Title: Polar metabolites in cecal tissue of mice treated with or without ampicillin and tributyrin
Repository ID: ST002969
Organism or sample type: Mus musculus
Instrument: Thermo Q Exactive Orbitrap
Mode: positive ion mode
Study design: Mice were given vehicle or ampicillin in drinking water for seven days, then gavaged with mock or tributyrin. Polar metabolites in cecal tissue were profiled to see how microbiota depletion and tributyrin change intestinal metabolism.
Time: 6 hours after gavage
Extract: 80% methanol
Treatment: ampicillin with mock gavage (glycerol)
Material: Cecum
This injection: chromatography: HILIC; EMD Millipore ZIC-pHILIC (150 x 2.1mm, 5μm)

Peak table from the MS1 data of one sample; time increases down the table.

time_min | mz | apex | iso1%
14.77 | 145.119 | 1.8e5 | -
14.77 | 417.160 | 1.5e5 | -
14.77 | 218.150 | 1.4e5 | -
14.77 | 371.229 | 1.3e5 | -
14.77 | 351.662 | 1.2e5 | -
14.78 | 559.158 | 8.6e5 | 21
14.78 | 563.126 | 3.0e5 | 17
14.78 | 640.202 | 2.1e5 | 22
14.78 | 720.232 | 1.2e5 | -
14.78 | 510.087 | 1.2e5 | 34
14.78 | 728.218 | 1.0e5 | 24
14.78 | 452.044 | 8.9e4 | 16
14.80 | 115.086 | 5.6e5 | -
14.80 | 434.187 | 2.8e5 | -
14.80 | 114.055 | 2.7e5 | -
14.80 | 374.067 | 2.5e5 | -
14.80 | 351.198 | 2.4e5 | -
14.80 | 164.074 | 2.3e5 | -
14.80 | 112.050 | 1.9e5 | -
14.80 | 214.059 | 1.8e5 | -
14.80 | 200.103 | 1.7e5 | -
14.80 | 325.113 | 1.6e5 | -
14.80 | 180.087 | 1.5e5 | -
14.80 | 163.060 | 1.1e5 | -
14.80 | 107.047 | 9.7e4 | -
14.80 | 195.088 | 8.6e4 | -
14.80 | 276.167 | 7.2e4 | -
14.80 | 101.107 | 6.5e4 | -
14.81 | 473.120 | 4.2e5 | 17
14.81 | 455.116 | 3.2e5 | -
14.81 | 695.133 | 2.4e5 | 27
14.81 | 592.256 | 1.6e5 | 26
14.81 | 460.183 | 1.4e5 | -
14.81 | 525.169 | 7.0e4 | -
14.81 | 505.177 | 6.5e4 | -
14.83 | 174.113 | 8.2e4 | -
14.83 | 131.081 | 7.9e4 | -
14.83 | 240.087 | 7.7e4 | -
14.83 | 141.066 | 7.6e4 | -
14.83 | 253.121 | 7.1e4 | -
14.83 | 97.076 | 7.0e4 | -
14.84 | 439.142 | 3.7e5 | 21
14.84 | 848.134 | 9.9e4 | 32
14.86 | 298.097 | 1.5e5 | -
14.86 | 255.107 | 1.3e5 | -
14.86 | 167.013 | 9.8e4 | -
14.86 | 118.122 | 9.8e4 | -
14.86 | 400.081 | 9.2e4 | -
14.86 | 96.044 | 8.1e4 | -
14.86 | 61.048 | 6.4e4 | -
14.87 | 523.148 | 2.2e5 | 16
14.87 | 532.088 | 1.3e5 | 16
14.87 | 618.205 | 8.1e4 | 27
14.89 | 251.070 | 6.2e5 | -
14.89 | 204.087 | 2.1e5 | -
14.89 | 250.092 | 1.7e5 | -
14.89 | 56.050 | 1.7e5 | -
14.89 | 177.039 | 1.6e5 | -
14.89 | 253.111 | 1.3e5 | -
14.89 | 85.028 | 1.3e5 | -
14.89 | 318.177 | 1.2e5 | -
14.89 | 187.133 | 9.6e4 | -
14.89 | 195.123 | 9.4e4 | -
14.89 | 171.149 | 8.3e4 | -
14.89 | 338.341 | 8.3e4 | -
14.89 | 157.097 | 8.0e4 | -
14.89 | 233.113 | 7.4e4 | -
14.89 | 250.051 | 6.5e4 | -
14.90 | 443.135 | 2.2e5 | 18
14.90 | 655.154 | 1.9e5 | 27
14.90 | 724.245 | 1.2e5 | 32
14.90 | 483.187 | 1.1e5 | 23
14.92 | 192.050 | 1.4e5 | -
14.92 | 343.124 | 1.4e5 | -
14.93 | 450.178 | 4.3e5 | 20
14.93 | 449.182 | 1.1e5 | -
14.95 | 120.102 | 7.3e5 | -
14.95 | 205.082 | 7.0e5 | -
14.95 | 400.148 | 3.8e5 | -
14.95 | 100.021 | 1.8e5 | -
14.95 | 205.118 | 1.2e5 | -
14.96 | 503.188 | 1.3e5 | -
14.98 | 330.073 | 7.7e5 | -
14.98 | 72.986 | 6.2e5 | -
14.98 | 346.047 | 5.7e5 | 15
14.98 | 76.021 | 5.5e5 | -
14.98 | 219.098 | 4.5e5 | -
14.98 | 233.059 | 4.5e5 | -
14.98 | 162.022 | 3.0e5 | -
14.98 | 76.020 | 2.5e5 | -
14.98 | 291.160 | 2.2e5 | -
14.98 | 206.048 | 1.8e5 | -
14.98 | 245.059 | 1.1e5 | -
14.98 | 142.032 | 9.6e4 | -
14.98 | 155.107 | 9.3e4 | -
14.98 | 298.039 | 7.9e4 | -
14.98 | 126.055 | 7.9e4 | -
14.99 | 519.179 | 8.3e5 | 21
14.99 | 637.160 | 1.6e5 | 25
14.99 | 655.310 | 7.9e4 | 69
14.99 | 748.298 | 6.5e4 | 30
15.02 | 292.156 | 8.3e5 | 12
15.02 | 276.119 | 3.0e5 | -
15.02 | 425.044 | 2.0e5 | -
15.02 | 309.129 | 1.5e5 | -
15.02 | 99.055 | 1.3e5 | -
15.02 | 137.610 | 1.3e5 | -
15.02 | 58.558 | 1.2e5 | -
15.02 | 89.079 | 9.9e4 | -
15.02 | 143.082 | 6.7e4 | -
15.02 | 446.069 | 7.5e4 | -
15.05 | 132.102 | 5.0e5 | -
15.05 | 58.064 | 2.4e5 | -
15.05 | 370.134 | 1.4e5 | -
15.05 | 352.081 | 8.8e4 | -
15.05 | 173.092 | 8.6e4 | -
15.05 | 590.315 | 6.5e4 | 26
15.08 | 152.629 | 3.3e5 | -
15.08 | 265.073 | 1.5e5 | -
15.09 | 531.137 | 2.4e5 | 19
15.09 | 812.260 | 1.8e5 | 34
15.09 | 798.241 | 1.7e5 | 30
15.11 | 104.107 | 6.1e5 | -
15.11 | 184.154 | 3.0e5 | -
15.11 | 187.081 | 2.2e5 | -
15.11 | 140.082 | 1.3e5 | -
15.12 | 482.199 | 8.9e4 | 17
15.14 | 59.073 | 7.4e5 | -
15.14 | 395.161 | 3.8e5 | -
15.15 | 513.140 | 5.6e5 | 18
15.15 | 718.374 | 1.9e5 | 7
15.15 | 529.114 | 1.7e5 | 19
15.15 | 674.224 | 7.0e4 | 26
15.15 | 637.312 | 6.9e4 | 103
15.17 | 124.999 | 7.1e5 | -
15.17 | 98.984 | 5.6e5 | -
15.17 | 116.070 | 4.7e5 | -
15.17 | 60.081 | 4.2e5 | -
15.17 | 259.092 | 4.0e5 | -
15.17 | 71.073 | 2.2e5 | -
15.17 | 80.973 | 1.7e5 | -
15.17 | 124.039 | 1.1e5 | -
15.18 | 538.782 | 3.0e5 | 5
15.18 | 538.531 | 2.5e5 | 81
15.18 | 550.206 | 1.6e5 | 16
15.18 | 718.708 | 9.8e4 | -
15.18 | 474.174 | 9.3e4 | 24
15.18 | 539.283 | 9.2e4 | -
15.18 | 696.201 | 6.5e4 | 30
15.21 | 183.991 | 3.3e5 | -
15.21 | 288.075 | 1.8e5 | -
15.24 | 246.061 | 2.1e5 | -
15.24 | 175.071 | 1.6e5 | -
15.24 | 717.705 | 2.6e5 | 122
15.24 | 534.176 | 1.1e5 | 21
15.27 | 206.055 | 6.9e5 | -
15.27 | 222.029 | 5.7e5 | -
15.27 | 56.050 | 4.3e5 | -
15.27 | 244.178 | 1.2e5 | -
15.28 | 571.235 | 7.3e4 | 33
15.30 | 149.058 | 7.1e5 | -
15.30 | 360.150 | 4.9e5 | -
15.30 | 60.081 | 4.1e5 | -
15.30 | 72.081 | 3.3e5 | -
15.30 | 183.993 | 2.3e5 | -
15.30 | 148.002 | 1.7e5 | -
15.31 | 490.177 | 5.5e5 | 18
15.31 | 548.172 | 2.0e5 | 20
15.33 | 171.076 | 7.8e5 | -
15.33 | 303.247 | 2.7e5 | -
15.33 | 107.065 | 1.4e5 | -
15.33 | 189.087 | 1.2e5 | -
15.34 | 490.226 | 8.0e4 | 20
15.36 | 172.060 | 3.8e5 | -
15.40 | 131.034 | 4.0e5 | -
15.40 | 262.151 | 3.7e5 | -
15.40 | 249.108 | 1.7e5 | -
15.40 | 136.064 | 1.5e5 | -
15.40 | 179.049 | 1.3e5 | -
15.40 | 89.055 | 1.0e5 | -
15.40 | 252.639 | 1.0e5 | -
15.43 | 120.102 | 7.2e5 | -
15.43 | 233.150 | 5.2e5 | -
15.43 | 100.076 | 5.2e5 | -
15.43 | 275.171 | 3.0e5 | -
15.43 | 346.047 | 2.7e5 | -
15.43 | 289.162 | 2.3e5 | -
15.43 | 381.079 | 1.7e5 | -
15.43 | 256.093 | 1.5e5 | -
15.43 | 400.148 | 1.5e5 | -
15.43 | 100.039 | 1.1e5 | -
15.43 | 117.102 | 9.8e4 | -
15.43 | 710.224 | 3.5e5 | 24
15.43 | 454.209 | 1.4e5 | 17
15.43 | 606.269 | 6.9e4 | 28
15.46 | 274.103 | 4.4e5 | -
15.46 | 133.117 | 8.1e4 | -
15.46 | 688.243 | 1.4e5 | 30
15.49 | 88.039 | 6.5e5 | -
15.49 | 110.071 | 2.5e5 | -
